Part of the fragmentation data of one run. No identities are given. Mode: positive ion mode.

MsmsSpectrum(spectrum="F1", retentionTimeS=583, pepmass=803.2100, mz_array=[87.0439, 99.0794, 108.0846, 115.0747, 117.0894, 133.0853, 157.1208, 175.1321, 233.1717, 351.2210, 380.2407, 389.2484, 409.2624, 438.2832, 438.7868, 447.2858, 467.3033, 467.8067, 496.3229, 496.8275, 505.3279, 525.3443, 525.8439, 554.3632, 563.3690, 583.3839, 612.4055, 621.4089, 679.4545, 737.4923, 795.5323, 799.5076, 799.8449, 800.1770, 800.5127, 803.2078], intensity_array=[23, 19, 22, 25, 61, 20, 27, 59, 31, 17, 28, 29, 40, 41, 22, 31, 45, 26, 37, 22, 26, 40, 21, 36, 21, 24, 20, 22, 22, 33, 41, 22, 45, 47, 22, 1000])

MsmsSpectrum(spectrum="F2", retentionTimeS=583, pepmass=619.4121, mz_array=[117.0889, 123.0397, 181.0828, 209.0765, 237.1068, 255.1160, 269.9336, 289.9401, 291.9365, 311.9449, 329.1509, 331.9518, 349.9604, 351.9558, 352.9386, 353.9503, 373.9615, 389.2455, 393.9669, 395.9626, 411.9785, 413.9719, 415.9672, 447.2905, 455.9821, 457.9801, 475.9872, 477.9823, 478.9834, 539.9989, 541.0016, 558.0113, 617.4698, 619.4070], intensity_array=[48, 32, 28, 29, 28, 32, 33, 45, 29, 31, 35, 77, 29, 56, 29, 32, 36, 35, 139, 35, 25, 92, 115, 45, 145, 34, 157, 279, 26, 716, 46, 221, 46, 1000])

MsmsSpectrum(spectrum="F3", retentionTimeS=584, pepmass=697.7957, mz_array=[87.0439, 99.0796, 108.0847, 115.0752, 117.0905, 123.0408, 133.0857, 157.1209, 175.1314, 181.0823, 193.0833, 195.0991, 197.0767, 211.0942, 223.0930, 233.1724, 237.1073, 255.1209, 329.1546, 331.2067, 389.2476, 396.2347, 433.2778, 447.2882, 505.3327, 512.3184, 563.3698, 621.4135, 679.4528, 697.7919], intensity_array=[18, 21, 15, 16, 48, 23, 25, 17, 42, 14, 13, 15, 19, 15, 15, 14, 15, 15, 13, 11, 18, 12, 11, 25, 17, 13, 23, 14, 17, 1000])

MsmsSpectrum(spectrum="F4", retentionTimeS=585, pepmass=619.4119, mz_array=[117.0913, 123.0424, 137.0569, 157.1207, 181.0845, 269.9373, 287.9434, 289.9426, 290.9247, 291.9379, 313.1962, 329.1542, 329.9544, 331.9520, 333.9445, 351.9585, 353.9521, 373.9594, 389.2485, 393.9682, 395.9604, 413.9743, 415.9702, 447.2950, 455.9857, 457.9802, 475.9913, 477.9858, 478.9872, 505.3264, 540.0024, 541.0051, 558.0119, 563.3685, 617.4745, 619.4093], intensity_array=[36, 41, 28, 23, 29, 30, 21, 45, 30, 25, 22, 30, 33, 43, 32, 48, 33, 32, 28, 139, 21, 97, 100, 23, 126, 48, 141, 286, 25, 31, 653, 53, 248, 27, 25, 1000])

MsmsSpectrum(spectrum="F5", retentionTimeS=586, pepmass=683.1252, mz_array=[87.0448, 99.0805, 115.0754, 117.0914, 123.0416, 133.0863, 137.0571, 157.1221, 175.1329, 181.0830, 193.0825, 197.0791, 209.0793, 233.1730, 253.1050, 255.1239, 319.1738, 329.1579, 380.2461, 389.2495, 433.2762, 438.2888, 446.2801, 447.2899, 490.3094, 491.3227, 505.3357, 537.3250, 548.3557, 563.3766, 621.4094, 679.4503, 679.6904, 679.9404, 681.4374, 683.1217], intensity_array=[13, 25, 18, 48, 33, 21, 15, 18, 39, 21, 14, 14, 17, 16, 15, 14, 14, 17, 13, 27, 12, 13, 12, 29, 13, 14, 19, 15, 16, 18, 13, 30, 40, 16, 13, 1000])

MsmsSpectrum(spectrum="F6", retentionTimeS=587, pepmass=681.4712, mz_array=[87.0449, 99.0806, 115.0754, 117.0913, 123.0418, 133.0875, 137.0579, 157.1219, 175.1328, 195.0981, 197.0790, 233.1772, 377.2121, 389.2516, 438.2870, 447.2930, 505.3321, 551.3384, 563.3732, 577.3748, 609.3807, 621.4206, 667.4227, 677.7760, 677.9556, 678.1166, 678.2029, 678.4490, 678.7079, 678.9360, 679.1884, 679.4428, 679.6885, 679.9371], intensity_array=[171, 246, 159, 366, 252, 188, 160, 267, 224, 167, 174, 214, 177, 314, 168, 369, 259, 156, 218, 176, 167, 276, 198, 229, 696, 412, 493, 629, 165, 763, 1000, 761, 570, 229])

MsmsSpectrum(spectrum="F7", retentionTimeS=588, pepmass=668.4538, mz_array=[81.0317, 99.0816, 108.0872, 115.0768, 117.0915, 123.0419, 137.0583, 157.1226, 175.1343, 181.0840, 195.1011, 233.1775, 237.1108, 253.1073, 255.1223, 313.2017, 329.1607, 389.2547, 435.2607, 447.2946, 505.3337, 563.3776, 621.4222, 665.9578, 666.2068, 666.4518, 666.7015, 666.9524, 668.4495], intensity_array=[20, 31, 18, 21, 51, 36, 29, 28, 39, 25, 17, 23, 22, 17, 26, 18, 24, 27, 22, 30, 28, 23, 17, 17, 43, 170, 209, 180, 1000])

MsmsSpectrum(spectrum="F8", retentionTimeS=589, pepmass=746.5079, mz_array=[87.0455, 99.0828, 115.0770, 117.0927, 123.0440, 133.0883, 137.0598, 157.1234, 175.1346, 177.1138, 195.1023, 197.0820, 211.0961, 233.1750, 239.0929, 251.1258, 253.1084, 255.1230, 329.1621, 385.1870, 387.2033, 403.1969, 405.2520, 419.2678, 425.2208, 447.2925, 461.2976, 468.2987, 519.3352, 593.3883, 681.4464, 743.5968, 746.5032], intensity_array=[11, 19, 19, 30, 26, 22, 17, 19, 24, 13, 13, 12, 12, 13, 9, 9, 11, 14, 13, 12, 9, 10, 11, 12, 11, 14, 11, 11, 11, 10, 10, 9, 1000])

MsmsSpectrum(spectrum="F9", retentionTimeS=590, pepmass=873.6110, mz_array=[99.0822, 115.0771, 117.0928, 157.1071, 157.1244, 159.1415, 175.1358, 186.1262, 233.1773, 331.2158, 371.2445, 389.2568, 438.2893, 447.2974, 448.3027, 496.3353, 505.3409, 506.3419, 563.3824, 564.3870, 621.4255, 622.4296, 679.4681, 680.4724, 737.5093, 738.5115, 795.5511, 796.5512, 817.5677, 817.9003, 818.2393, 818.5737, 853.5910, 854.6042, 869.5793, 873.6104], intensity_array=[12, 15, 33, 8, 21, 8, 27, 17, 16, 11, 8, 22, 8, 31, 8, 7, 27, 10, 27, 8, 26, 9, 33, 11, 27, 11, 22, 10, 16, 18, 16, 8, 18, 7, 8, 1000])

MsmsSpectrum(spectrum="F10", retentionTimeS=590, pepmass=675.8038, mz_array=[87.0459, 89.0607, 115.0770, 117.0927, 123.0433, 123.0813, 133.0868, 137.0593, 175.1351, 181.0863, 197.0811, 209.0819, 233.1776, 255.1238, 313.2016, 329.1611, 331.2150, 341.1616, 377.2200, 380.2497, 389.2541, 403.2526, 409.2681, 432.2756, 435.2617, 447.2974, 461.2944, 467.3131, 490.3182, 496.3340, 505.3352, 551.3495, 621.4235, 653.7775, 667.4280, 673.5471], intensity_array=[320, 345, 354, 1000, 604, 359, 536, 524, 799, 438, 415, 390, 461, 520, 376, 515, 328, 352, 405, 409, 527, 319, 500, 404, 326, 628, 568, 559, 372, 351, 619, 385, 516, 351, 337, 436])

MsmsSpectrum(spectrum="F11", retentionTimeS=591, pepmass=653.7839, mz_array=[99.0822, 108.0875, 115.0773, 117.0920, 123.0438, 157.1241, 175.1353, 181.0857, 197.0823, 209.0797, 255.1249, 329.1592, 389.2561, 391.2361, 405.2492, 409.2728, 417.2679, 438.2928, 446.2938, 447.2982, 505.3407, 521.3374, 563.3853, 621.4258, 653.7796], intensity_array=[20, 19, 26, 49, 31, 21, 41, 16, 20, 19, 18, 16, 30, 17, 20, 20, 16, 19, 21, 47, 29, 16, 24, 22, 1000])

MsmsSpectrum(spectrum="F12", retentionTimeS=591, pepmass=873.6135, mz_array=[87.0459, 99.0830, 115.0772, 117.0926, 157.1055, 157.1236, 175.1357, 186.1255, 215.1485, 233.1777, 244.1689, 313.2029, 331.2142, 389.2581, 447.2983, 448.3000, 505.3399, 506.3438, 563.3845, 564.3877, 621.4252, 622.4301, 679.4695, 680.4683, 737.5127, 738.5115, 795.5544, 796.5596, 817.5671, 817.9025, 818.2400, 818.5713, 824.5520, 853.5958, 854.5997, 873.6118], intensity_array=[8, 11, 12, 29, 14, 13, 24, 18, 8, 14, 8, 7, 10, 24, 30, 7, 28, 7, 26, 9, 33, 11, 32, 12, 24, 10, 20, 9, 11, 12, 11, 6, 10, 18, 8, 1000])

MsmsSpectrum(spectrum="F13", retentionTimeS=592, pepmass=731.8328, mz_array=[87.0453, 89.0615, 99.0822, 115.0772, 117.0932, 123.0430, 133.0876, 137.0589, 157.1225, 175.1357, 177.1141, 181.0868, 195.1026, 197.0826, 209.0804, 233.1772, 237.1136, 255.1257, 329.1621, 389.2513, 417.2637, 418.2590, 446.2856, 447.2960, 463.2982, 475.3148, 489.3220, 505.3310, 534.3411, 563.3815, 621.4233, 679.4679, 681.4436, 695.4630, 729.5748, 731.8295], intensity_array=[14, 10, 16, 22, 30, 17, 14, 11, 9, 23, 10, 13, 9, 11, 11, 20, 10, 13, 9, 12, 14, 9, 10, 14, 9, 10, 10, 13, 9, 11, 9, 9, 9, 10, 11, 1000])

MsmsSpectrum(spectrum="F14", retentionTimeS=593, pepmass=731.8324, mz_array=[87.0459, 89.0615, 99.0819, 108.0876, 115.0765, 117.0930, 123.0434, 133.0878, 137.0589, 157.1248, 175.1361, 177.1172, 181.0856, 193.0874, 195.1038, 197.0831, 211.0974, 223.0957, 233.1779, 237.1138, 253.1082, 255.1232, 313.2027, 329.1638, 385.1908, 389.2523, 391.2438, 409.2706, 446.2892, 447.2945, 505.3364, 563.3774, 679.4681, 729.6107, 731.8301], intensity_array=[15, 12, 16, 9, 14, 42, 17, 17, 13, 9, 23, 14, 10, 11, 11, 12, 12, 8, 10, 10, 9, 10, 9, 12, 11, 11, 9, 11, 9, 15, 19, 13, 11, 10, 1000])

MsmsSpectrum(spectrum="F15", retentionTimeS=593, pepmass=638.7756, mz_array=[108.0880, 115.0788, 117.0924, 123.0433, 123.0822, 157.1236, 175.1354, 181.0859, 197.0816, 209.0805, 211.0970, 223.0975, 233.1784, 237.1150, 255.1224, 271.1170, 329.1604, 361.2261, 389.2554, 409.2715, 419.2681, 424.2780, 438.2908, 447.2981, 467.3164, 477.3074, 505.3418, 511.3455, 563.3839, 593.4009, 621.4289, 635.1738, 635.4210, 635.6732, 635.9249, 638.7706], intensity_array=[18, 28, 35, 36, 17, 18, 29, 18, 25, 14, 13, 15, 18, 16, 15, 14, 16, 20, 31, 14, 19, 18, 19, 28, 13, 15, 29, 17, 18, 16, 26, 29, 71, 35, 20, 1000])

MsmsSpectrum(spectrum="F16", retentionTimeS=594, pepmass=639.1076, mz_array=[87.0459, 99.0833, 115.0785, 117.0934, 123.0445, 137.0593, 157.1227, 175.1368, 181.0853, 186.1251, 197.0813, 209.0824, 211.0962, 233.1782, 237.1137, 329.1622, 361.2265, 389.2573, 395.2576, 409.2715, 419.2679, 424.2802, 438.2935, 447.2994, 477.3086, 482.3195, 505.3446, 511.3367, 563.3847, 593.3969, 621.4218, 635.6733, 639.1048], intensity_array=[14, 26, 20, 30, 23, 17, 12, 23, 13, 12, 19, 20, 16, 18, 13, 16, 18, 24, 13, 21, 23, 22, 16, 32, 14, 12, 23, 13, 15, 15, 18, 19, 1000])

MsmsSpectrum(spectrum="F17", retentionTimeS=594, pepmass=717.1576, mz_array=[99.0829, 115.0786, 117.0929, 123.0432, 133.0877, 137.0587, 157.1243, 175.1351, 177.1156, 181.0864, 197.0833, 233.1777, 255.1244, 313.2025, 363.2017, 380.2484, 389.2552, 417.2684, 433.2828, 447.2964, 454.2876, 489.3190, 505.3398, 563.3823, 621.4252, 679.4713, 713.7427, 713.9861, 714.2361, 714.4896, 714.7391, 714.9869, 715.2407, 715.4724, 715.5566, 717.1547], intensity_array=[16, 19, 36, 18, 15, 13, 18, 26, 9, 13, 14, 15, 10, 9, 10, 11, 13, 12, 9, 19, 10, 9, 12, 12, 14, 10, 9, 74, 121, 100, 71, 22, 17, 39, 10, 1000])

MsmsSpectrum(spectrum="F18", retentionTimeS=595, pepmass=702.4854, mz_array=[99.0827, 108.0870, 115.0767, 117.0925, 123.0432, 133.0875, 137.0598, 157.1246, 175.1354, 177.1145, 181.0855, 193.0856, 197.0807, 209.0795, 211.0987, 233.1793, 255.1233, 267.1238, 329.1625, 341.1644, 385.1862, 409.2686, 419.2665, 446.2903, 447.3003, 505.3426, 562.3723, 563.3851, 699.4900, 702.4787], intensity_array=[21, 23, 23, 55, 37, 28, 14, 25, 33, 14, 15, 20, 21, 14, 20, 24, 24, 18, 22, 14, 16, 17, 14, 14, 17, 20, 16, 13, 14, 1000])

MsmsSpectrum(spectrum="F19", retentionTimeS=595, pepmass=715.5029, mz_array=[87.0456, 99.0825, 108.0876, 115.0768, 117.0922, 123.0435, 133.0887, 137.0586, 157.1248, 175.1348, 197.0814, 209.0813, 233.1781, 389.2555, 425.2674, 433.2828, 447.2996, 454.2931, 468.3037, 505.3418, 563.3851, 621.4232, 670.4299, 679.4669, 711.4749, 711.8096, 712.1441, 712.4785, 712.8167, 713.4873, 713.5735, 713.9875], intensity_array=[134, 172, 102, 124, 268, 142, 147, 134, 163, 231, 113, 96, 100, 152, 107, 96, 199, 98, 110, 118, 159, 117, 110, 97, 97, 203, 353, 308, 140, 156, 110, 1000])

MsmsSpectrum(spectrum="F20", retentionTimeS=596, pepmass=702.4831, mz_array=[87.0461, 99.0821, 108.0880, 115.0779, 117.0933, 123.0436, 133.0878, 137.0590, 157.1239, 175.1357, 181.0865, 195.1031, 197.0819, 209.0830, 233.1784, 255.1232, 329.1620, 375.2381, 389.2558, 417.2666, 447.2990, 461.2990, 490.3260, 491.3202, 505.3403, 563.3823, 621.4234, 679.4702, 699.5704, 700.7087, 702.4794], intensity_array=[14, 15, 22, 21, 42, 31, 13, 15, 19, 42, 14, 14, 18, 13, 21, 17, 18, 12, 14, 12, 18, 14, 12, 12, 14, 18, 12, 13, 12, 14, 1000])

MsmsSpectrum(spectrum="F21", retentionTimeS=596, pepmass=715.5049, mz_array=[99.0818, 115.0773, 117.0933, 123.0443, 133.0886, 137.0591, 157.1245, 175.1355, 233.1786, 380.2508, 389.2568, 409.2693, 425.2676, 447.2957, 483.3136, 505.3436, 541.3534, 563.3820, 621.4237, 670.4162, 679.4633, 702.4086, 711.4683, 711.8121, 712.1471, 712.4769, 712.8123, 713.4876, 713.5812, 713.7432, 713.9880], intensity_array=[149, 113, 340, 156, 168, 114, 181, 269, 135, 123, 172, 118, 141, 203, 130, 139, 146, 194, 188, 123, 187, 124, 180, 487, 550, 451, 220, 145, 112, 190, 1000])

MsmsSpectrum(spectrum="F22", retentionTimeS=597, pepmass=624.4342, mz_array=[477.9971, 540.0134, 558.0224, 622.0371, 624.4283], intensity_array=[42, 111, 33, 1000, 179])

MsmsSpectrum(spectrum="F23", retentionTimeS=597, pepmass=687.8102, mz_array=[81.0328, 87.0451, 89.0611, 99.0823, 115.0775, 117.0929, 123.0438, 137.0588, 157.1251, 175.1358, 177.1170, 181.0871, 183.0661, 195.1036, 197.0806, 211.0990, 233.1778, 237.1131, 255.1262, 329.1632, 380.2515, 389.2513, 409.2659, 419.2704, 435.2640, 447.2993, 468.3028, 505.3369, 563.3831, 621.4266, 679.4794, 685.4444, 685.5807, 687.8055], intensity_array=[19, 22, 19, 20, 25, 49, 29, 20, 23, 45, 14, 15, 19, 19, 18, 13, 14, 18, 17, 34, 14, 17, 14, 14, 13, 30, 14, 20, 19, 19, 18, 17, 34, 1000])

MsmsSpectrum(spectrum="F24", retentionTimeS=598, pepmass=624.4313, mz_array=[477.9953, 540.0141, 558.0256, 622.0382, 624.4295], intensity_array=[39, 105, 31, 1000, 181])

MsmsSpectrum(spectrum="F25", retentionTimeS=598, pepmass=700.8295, mz_array=[87.0456, 99.0817, 108.0865, 117.0941, 123.0435, 133.0890, 137.0597, 157.1264, 175.1368, 181.0869, 197.0826, 233.1811, 329.1619, 371.2469, 389.2594, 409.2742, 432.2777, 438.2932, 447.3009, 505.3424, 519.3371, 548.3623, 563.3826, 621.4241, 679.4685, 697.1345, 697.4694, 697.8063, 698.4913], intensity_array=[262, 327, 252, 695, 386, 278, 273, 391, 477, 292, 266, 280, 279, 248, 373, 239, 360, 259, 445, 529, 253, 293, 396, 309, 351, 541, 1000, 849, 257])

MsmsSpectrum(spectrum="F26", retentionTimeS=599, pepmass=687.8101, mz_array=[81.0339, 87.0466, 99.0823, 108.0884, 115.0782, 117.0935, 123.0448, 133.0887, 137.0599, 157.1253, 175.1371, 181.0875, 195.1040, 197.0829, 233.1784, 255.1241, 329.1635, 371.2490, 389.2578, 391.2382, 410.2697, 435.2626, 439.2860, 447.2997, 449.2827, 468.3099, 505.3424, 563.3865, 621.4310, 623.4111, 679.4732, 685.4559, 685.5854, 687.8073], intensity_array=[12, 15, 16, 12, 19, 28, 19, 13, 18, 14, 29, 13, 14, 14, 19, 13, 23, 11, 23, 18, 12, 11, 16, 26, 12, 12, 17, 13, 21, 13, 21, 15, 18, 1000])

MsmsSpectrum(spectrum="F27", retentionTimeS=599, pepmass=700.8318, mz_array=[99.0827, 117.0942, 123.0458, 133.0880, 137.0600, 157.1251, 175.1366, 197.0836, 209.0841, 211.1009, 233.1806, 374.2361, 380.2534, 389.2602, 403.2549, 409.2719, 432.2798, 438.2935, 447.3019, 461.3002, 490.3177, 505.3444, 519.3410, 563.3854, 621.4337, 679.4720, 697.1364, 697.4730, 697.8089, 698.1433], intensity_array=[249, 372, 253, 188, 214, 210, 363, 164, 182, 167, 279, 164, 240, 267, 172, 213, 196, 177, 289, 172, 171, 305, 209, 305, 204, 275, 448, 1000, 706, 230])

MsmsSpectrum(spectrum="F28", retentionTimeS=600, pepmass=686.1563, mz_array=[99.0830, 115.0775, 117.0935, 123.0432, 133.0876, 137.0607, 157.1245, 175.1367, 197.0827, 233.1775, 237.1159, 255.1257, 329.1643, 371.2489, 381.2454, 389.2579, 438.2954, 439.2870, 447.3010, 468.3092, 505.3445, 563.3858, 621.4275, 679.4732, 681.4493, 682.4607, 682.7078, 682.7988, 682.9564, 683.1329, 683.2076, 683.4634, 683.5725], intensity_array=[299, 358, 612, 489, 206, 323, 324, 367, 252, 264, 232, 200, 349, 209, 200, 389, 238, 271, 373, 280, 362, 277, 283, 325, 269, 487, 672, 709, 1000, 229, 472, 489, 222])

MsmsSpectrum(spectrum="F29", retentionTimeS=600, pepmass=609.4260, mz_array=[99.0826, 109.1029, 115.0790, 117.0940, 123.0431, 137.0607, 157.1259, 175.1362, 181.0875, 193.0865, 195.1063, 197.0825, 209.0819, 237.1137, 253.1100, 255.1271, 313.2044, 329.1608, 380.2530, 389.2568, 409.2765, 438.2967, 447.3011, 448.3034, 496.3357, 505.3443, 563.3868, 607.9185, 609.4221], intensity_array=[12, 14, 18, 35, 29, 24, 13, 26, 13, 14, 14, 22, 16, 14, 12, 18, 12, 17, 15, 35, 24, 19, 46, 14, 18, 31, 29, 24, 1000])

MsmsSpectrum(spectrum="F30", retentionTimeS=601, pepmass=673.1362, mz_array=[81.0339, 87.0462, 99.0832, 108.0888, 115.0782, 117.0944, 123.0443, 137.0613, 157.1257, 175.1372, 181.0874, 197.0828, 233.1798, 255.1265, 329.1639, 347.2125, 371.2494, 380.2524, 389.2607, 405.2512, 409.2766, 417.2707, 438.2984, 447.3016, 505.3465, 533.3560, 563.3892, 621.4297, 671.4472, 671.5727, 673.1322], intensity_array=[12, 16, 15, 13, 20, 35, 20, 12, 17, 25, 14, 13, 13, 13, 23, 18, 12, 15, 19, 18, 13, 11, 12, 32, 21, 12, 23, 19, 76, 14, 1000])

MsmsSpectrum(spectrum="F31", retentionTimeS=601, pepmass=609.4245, mz_array=[117.0936, 123.0456, 137.0607, 175.1349, 181.0878, 186.1282, 195.1036, 197.0816, 209.0813, 251.1311, 253.1098, 255.1241, 271.1216, 295.1543, 313.2027, 329.1642, 371.2486, 380.2541, 389.2570, 409.2712, 438.2975, 447.3032, 448.3116, 467.3147, 496.3387, 505.3451, 506.3507, 563.3909, 607.9240, 609.4230], intensity_array=[29, 29, 11, 12, 13, 12, 15, 12, 10, 12, 11, 11, 12, 10, 12, 12, 13, 19, 29, 9, 14, 35, 11, 12, 17, 26, 10, 24, 14, 1000])

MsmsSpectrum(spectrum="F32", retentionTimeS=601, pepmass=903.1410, mz_array=[99.0828, 115.0783, 117.0938, 157.1261, 175.1363, 186.1275, 215.1491, 233.1792, 331.2158, 389.2595, 447.3008, 505.3463, 563.3874, 564.3937, 621.4305, 622.4379, 679.4764, 737.5206, 738.5197, 795.5592, 796.5690, 843.9094, 844.2428, 851.6024, 851.9368, 852.2656, 853.6058, 854.6103, 899.6351, 899.9756, 900.3022, 900.6384, 900.9678, 901.3027, 901.6340, 903.1424], intensity_array=[10, 10, 18, 16, 22, 14, 10, 10, 8, 16, 18, 25, 22, 9, 26, 11, 28, 25, 9, 23, 8, 12, 11, 11, 14, 10, 16, 7, 8, 11, 18, 22, 21, 13, 34, 1000])

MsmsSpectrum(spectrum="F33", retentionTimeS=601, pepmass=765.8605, mz_array=[87.0454, 99.0830, 115.0776, 117.0937, 123.0447, 133.0876, 157.1259, 175.1355, 181.0874, 195.1030, 197.0820, 209.0828, 233.1783, 255.1268, 329.1628, 389.2581, 393.2191, 403.2004, 405.2524, 432.2834, 446.2950, 447.2972, 461.2952, 497.3274, 505.3304, 535.3560, 563.3784, 709.4852, 725.2556, 762.0295, 762.2753, 762.5255, 763.0061, 763.2532, 763.5124, 765.8593], intensity_array=[8, 16, 13, 22, 19, 12, 14, 13, 10, 8, 12, 7, 12, 12, 10, 7, 7, 8, 8, 7, 9, 9, 8, 8, 10, 7, 10, 9, 8, 10, 17, 13, 7, 7, 17, 1000])

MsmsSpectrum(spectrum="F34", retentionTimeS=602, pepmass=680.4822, mz_array=[117.0940, 123.0453, 133.0896, 137.0604, 175.1380, 181.0856, 197.0831, 209.0829, 233.1801, 237.1143, 255.1240, 333.1941, 380.2531, 389.2561, 391.2366, 409.2735, 410.2689, 438.2966, 439.2844, 447.3027, 449.2823, 468.3093, 497.3315, 505.3463, 526.3539, 549.3260, 563.3870, 567.3413, 605.3916, 621.4294, 623.4044, 661.4551, 677.4697, 677.9680, 678.4685, 680.4733], intensity_array=[1000, 725, 374, 380, 749, 438, 613, 388, 422, 397, 535, 439, 557, 660, 410, 714, 483, 391, 599, 759, 478, 487, 476, 531, 440, 562, 561, 398, 571, 581, 380, 395, 585, 530, 519, 432])

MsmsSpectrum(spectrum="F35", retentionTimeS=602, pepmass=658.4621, mz_array=[108.0881, 115.0775, 117.0936, 123.0436, 137.0596, 157.1254, 175.1361, 197.0835, 237.1175, 313.1659, 329.1631, 341.1646, 389.2594, 395.2557, 405.2574, 419.2692, 447.3011, 505.3443, 563.3829, 621.4320, 655.4527, 655.7031, 655.9553, 656.2040, 656.4499, 656.7013, 658.4562], intensity_array=[23, 19, 48, 37, 28, 26, 38, 25, 22, 18, 22, 19, 20, 17, 19, 24, 29, 21, 20, 28, 113, 163, 131, 72, 35, 20, 1000])

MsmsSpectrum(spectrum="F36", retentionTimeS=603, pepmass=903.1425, mz_array=[87.0463, 117.0938, 157.1067, 157.1234, 175.1364, 186.1276, 215.1496, 233.1793, 389.2603, 447.3030, 505.3457, 563.3876, 621.4284, 622.4299, 679.4723, 680.4755, 737.5195, 738.5186, 795.5560, 796.5575, 843.5768, 843.9091, 844.2407, 851.5968, 851.9297, 852.2597, 853.5983, 854.6033, 899.6372, 899.9765, 900.2972, 900.6376, 900.9670, 901.3018, 901.6330, 903.1412], intensity_array=[8, 23, 9, 11, 18, 14, 9, 10, 15, 20, 19, 20, 25, 10, 23, 8, 19, 10, 15, 9, 10, 20, 15, 9, 15, 10, 13, 9, 8, 10, 21, 31, 21, 12, 29, 1000])

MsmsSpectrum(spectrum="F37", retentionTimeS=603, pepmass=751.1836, mz_array=[89.0623, 99.0826, 115.0767, 117.0936, 123.0427, 133.0887, 157.1270, 175.1379, 177.1178, 197.0842, 233.1793, 235.1331, 329.1607, 389.2563, 403.2015, 410.2654, 419.2725, 447.2932, 461.3030, 461.8029, 475.3167, 505.3423, 519.3420, 563.3787, 577.3889, 621.4250, 667.4351, 709.4844, 737.5173, 747.5151, 747.7598, 748.2518, 751.1823], intensity_array=[10, 14, 9, 25, 11, 15, 12, 27, 9, 14, 9, 8, 11, 14, 8, 10, 8, 12, 9, 8, 8, 11, 8, 12, 8, 11, 8, 8, 9, 16, 10, 10, 1000])

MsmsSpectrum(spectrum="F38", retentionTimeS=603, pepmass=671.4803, mz_array=[87.0463, 115.0782, 117.0937, 123.0445, 157.1254, 175.1369, 181.0872, 197.0827, 209.0815, 233.1790, 237.1140, 255.1256, 329.1644, 331.2130, 380.2533, 388.2501, 389.2595, 405.2572, 409.2745, 417.2740, 446.2952, 447.3013, 463.2987, 467.3183, 475.3152, 504.3332, 505.3455, 563.3881, 579.3842, 621.4299, 668.1199], intensity_array=[392, 445, 757, 579, 406, 669, 381, 376, 355, 397, 362, 415, 601, 395, 416, 371, 506, 420, 524, 339, 484, 1000, 374, 310, 409, 436, 807, 565, 320, 648, 415])

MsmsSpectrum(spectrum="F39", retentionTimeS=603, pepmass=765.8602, mz_array=[87.0474, 99.0838, 115.0778, 117.0935, 123.0441, 133.0895, 137.0602, 157.1249, 175.1362, 193.0869, 195.1065, 197.0822, 233.1777, 382.2331, 389.2563, 411.2583, 439.2836, 440.2760, 446.2920, 447.2963, 469.2981, 476.3055, 505.3385, 527.3392, 556.3604, 563.3777, 585.3834, 621.4262, 679.4686, 725.4985, 737.5170, 762.2761, 762.5223, 763.5100, 765.8580], intensity_array=[9, 15, 13, 29, 15, 14, 7, 13, 18, 7, 7, 11, 11, 8, 12, 10, 7, 12, 8, 10, 11, 9, 14, 8, 9, 11, 7, 13, 13, 8, 12, 19, 11, 8, 1000])

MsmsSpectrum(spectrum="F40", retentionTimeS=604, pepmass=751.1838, mz_array=[87.0468, 89.0612, 99.0827, 115.0783, 117.0934, 123.0446, 133.0888, 157.1251, 175.1376, 177.1179, 197.0828, 233.1799, 255.1267, 329.1612, 349.1908, 389.2551, 409.2745, 438.2962, 446.2933, 447.2999, 476.3058, 505.3364, 534.3479, 563.3799, 607.4131, 621.4260, 679.4676, 737.5183, 747.5126, 747.7610, 751.1823], intensity_array=[11, 8, 13, 12, 24, 11, 12, 14, 16, 7, 8, 12, 7, 9, 8, 9, 10, 7, 8, 16, 10, 15, 9, 13, 7, 11, 11, 8, 10, 9, 1000])

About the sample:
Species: Mus musculus
MS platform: maXis
Preparation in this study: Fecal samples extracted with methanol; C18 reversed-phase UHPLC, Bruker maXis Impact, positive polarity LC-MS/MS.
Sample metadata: method: C18 RP-UHPLC, positive mode, maXis Impact; extract: methanol; material: feces
Dataset: SEED Mouse Fecal
Tags: mouse, fecal, SEED
Accession: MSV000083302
